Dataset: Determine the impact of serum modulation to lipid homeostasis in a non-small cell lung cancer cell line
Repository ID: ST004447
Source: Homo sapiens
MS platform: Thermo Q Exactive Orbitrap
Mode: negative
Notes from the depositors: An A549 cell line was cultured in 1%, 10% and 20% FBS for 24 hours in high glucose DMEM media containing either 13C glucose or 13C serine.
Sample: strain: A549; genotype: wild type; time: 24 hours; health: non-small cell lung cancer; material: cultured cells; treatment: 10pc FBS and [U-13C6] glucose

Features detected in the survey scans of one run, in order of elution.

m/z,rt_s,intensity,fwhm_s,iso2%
982.075,22,6.1e4,23,-
856.045,22,4.9e4,23,-
336.859,22,4.9e4,11,-
231.932,22,4.4e4,3,-
959.069,22,4.8e4,23,-
305.937,51,6.5e4,15,-
303.940,51,1.1e5,14,-
349.946,51,9.1e4,13,-
263.890,51,4.4e4,13,-
217.866,52,1.0e5,16,-
351.943,52,5.3e4,14,-
215.869,53,1.5e5,17,-
261.893,53,6.2e4,13,-
205.840,53,9.7e4,54,-
207.837,54,1.1e5,54,-
225.898,54,4.8e4,19,-
231.932,63,6.0e4,27,-
293.870,74,4.8e4,36,-
299.777,75,4.5e4,25,-
443.824,75,4.4e4,32,-
417.877,76,1.0e5,32,-
201.859,76,8.6e4,36,-
225.799,76,5.0e4,38,-
259.901,77,6.6e4,37,-
222.841,77,4.6e4,38,-
215.846,78,8.0e4,37,-
303.899,80,8.6e4,36,-
200.852,80,5.9e4,34,-
319.817,96,1.1e5,35,89
340.941,98,6.7e4,43,-
738.043,100,5.3e4,15,-
803.063,100,4.8e4,10,-
625.076,101,4.5e4,9,-
753.103,101,2.3e5,8,-
689.089,101,1.2e5,11,-
843.097,101,8.4e4,14,-
866.071,101,7.1e4,11,-
802.057,101,6.5e4,10,-
511.096,102,1.9e5,17,-
952.109,102,9.9e4,10,-
1035.138,102,9.6e4,13,-
907.110,102,9.4e4,11,-
930.084,102,8.6e4,7,-
971.124,102,8.1e4,14,-
426.968,102,6.8e4,14,-
447.084,102,5.8e4,14,-
1122.125,102,5.7e4,10,-
779.083,102,5.6e4,14,-
653.139,102,5.4e4,9,-
1186.138,102,5.0e4,4,49
589.125,102,4.6e4,10,-
1164.166,102,4.6e4,14,-
1058.111,102,7.5e4,6,-
994.098,102,7.0e4,10,-
1013.174,102,6.4e4,5,-
824.080,102,5.1e4,11,-
1040.195,102,4.4e4,7,-
1087.219,103,2.8e5,8,-
1151.232,103,2.8e5,8,14
729.121,103,2.2e5,11,-
487.115,103,1.7e5,12,-
1080.137,103,1.0e5,10,-
1144.149,103,9.9e4,11,-
1046.205,103,9.3e4,8,-
673.126,103,9.3e4,9,-
1016.122,103,8.9e4,12,-
1077.189,103,7.2e4,6,-
888.095,103,6.5e4,11,-
601.125,103,6.5e4,11,-
764.159,103,6.0e4,13,-
843.133,103,6.0e4,15,-
950.688,103,5.9e4,8,-
982.695,103,5.5e4,7,-
423.103,103,4.9e4,20,-
888.187,103,4.9e4,14,-
1016.214,103,4.5e4,11,-
1127.251,104,2.5e5,10,15
635.128,104,1.4e5,15,-
685.127,104,1.2e5,11,-
665.107,104,1.1e5,10,-
960.196,104,1.1e5,8,-
569.135,104,1.0e5,12,-
1014.200,104,9.1e4,12,-
505.122,104,8.5e4,12,-
793.166,104,8.3e4,12,-
949.161,104,7.5e4,8,-
749.142,104,7.4e4,11,-
907.146,104,7.1e4,11,-
609.113,104,7.0e4,8,-
441.109,104,6.4e4,9,-
633.149,104,6.2e4,9,-
1163.201,104,6.1e4,10,-
912.168,104,5.6e4,7,-
1141.202,104,5.3e4,5,-
848.155,104,4.8e4,12,-
717.153,104,4.7e4,11,-
801.085,104,2.4e5,19,-
1191.264,104,2.1e5,12,21
832.168,104,1.2e5,8,-
557.099,104,1.0e5,11,-
571.115,104,9.3e4,11,-
1174.234,104,8.9e4,10,-
1110.220,104,8.7e4,8,-
877.157,104,8.5e4,13,-
729.153,104,7.7e4,14,-
665.139,104,7.6e4,11,-
801.153,104,7.4e4,12,-
1142.728,104,7.1e4,9,-
865.166,104,6.9e4,11,-
918.178,104,6.7e4,6,-
575.136,104,6.2e4,11,-
1022.198,104,5.9e4,15,-
844.204,104,5.8e4,16,-
1174.735,104,5.7e4,10,-
1130.234,104,5.5e4,14,-
908.217,104,5.4e4,14,-
828.173,104,5.2e4,15,-
824.173,104,4.7e4,13,-
617.158,104,4.5e4,8,-
846.084,105,2.0e5,16,-
893.167,105,1.1e5,15,-
1078.214,105,1.1e5,9,-
982.193,105,8.7e4,8,-
1099.152,105,7.4e4,11,-
1163.165,105,7.2e4,13,-
1035.174,105,6.5e4,12,-
537.112,105,4.9e4,12,-
617.137,105,4.7e4,13,-
763.156,105,1.7e5,17,-
1019.211,105,1.4e5,14,-
621.112,105,1.3e5,11,-
1142.228,105,1.1e5,10,-
782.070,105,8.4e4,15,-
1133.214,105,7.0e4,13,-
921.194,105,6.8e4,12,-
1179.223,105,6.7e4,10,-
813.143,105,6.4e4,13,-
1168.156,105,5.3e4,17,-
929.179,105,5.3e4,11,-
1145.153,105,4.4e4,11,-
587.146,106,1.7e5,15,-
737.071,106,1.2e5,18,-
957.184,106,1.0e5,15,-
941.172,106,9.6e4,15,-
857.181,106,8.3e4,15,-
737.139,106,7.5e4,12,-
1099.188,106,7.2e4,12,-
971.160,106,6.8e4,11,-
445.104,106,6.7e4,12,-
623.096,106,6.4e4,12,-
1150.224,106,5.5e4,16,-
1164.239,106,5.4e4,15,-
1049.222,106,4.9e4,15,-
892.187,106,4.9e4,17,-
801.212,106,4.8e4,12,-
956.201,106,4.5e4,16,-
1194.247,106,4.4e4,12,-
699.142,107,1.6e5,16,-
994.129,107,1.5e5,17,-
654.134,107,1.2e5,16,-
843.170,107,9.4e4,18,-
523.132,107,8.1e4,12,-
1005.162,107,7.9e4,15,-
941.149,107,7.4e4,14,-
590.120,107,6.3e4,13,-
719.150,107,4.7e4,14,-
846.176,107,2.3e5,16,-
910.189,107,2.3e5,15,-
779.187,107,2.2e5,15,-
827.169,107,1.8e5,16,-
975.114,107,1.6e5,15,-
1083.224,107,1.1e5,17,-
1147.238,107,9.7e4,16,-
858.220,107,5.5e4,17,-
985.209,107,5.1e4,15,-
651.160,108,2.1e5,15,-
715.173,108,2.1e5,15,-
971.229,108,1.3e5,15,-
1197.227,108,7.0e4,12,-
847.086,108,6.4e4,17,-
681.150,108,5.0e4,12,-
908.186,108,4.4e4,17,-
1185.167,108,2.7e5,17,-
782.162,108,2.2e5,16,-
665.176,108,2.1e5,17,-
843.201,108,1.8e5,14,-
718.148,108,1.8e5,15,-
959.219,108,1.1e5,14,-
1069.173,108,8.6e4,14,-
753.128,108,7.9e4,14,-
813.121,108,5.2e4,14,-
730.193,108,5.1e4,19,-
1010.185,108,4.4e4,14,-
1166.244,109,1.6e5,14,-
891.183,109,1.6e5,17,-
955.197,109,1.4e5,15,-
1099.225,109,1.3e5,15,-
1035.242,109,1.1e5,14,-
1005.185,109,1.0e5,12,-
1163.270,109,7.3e4,16,-
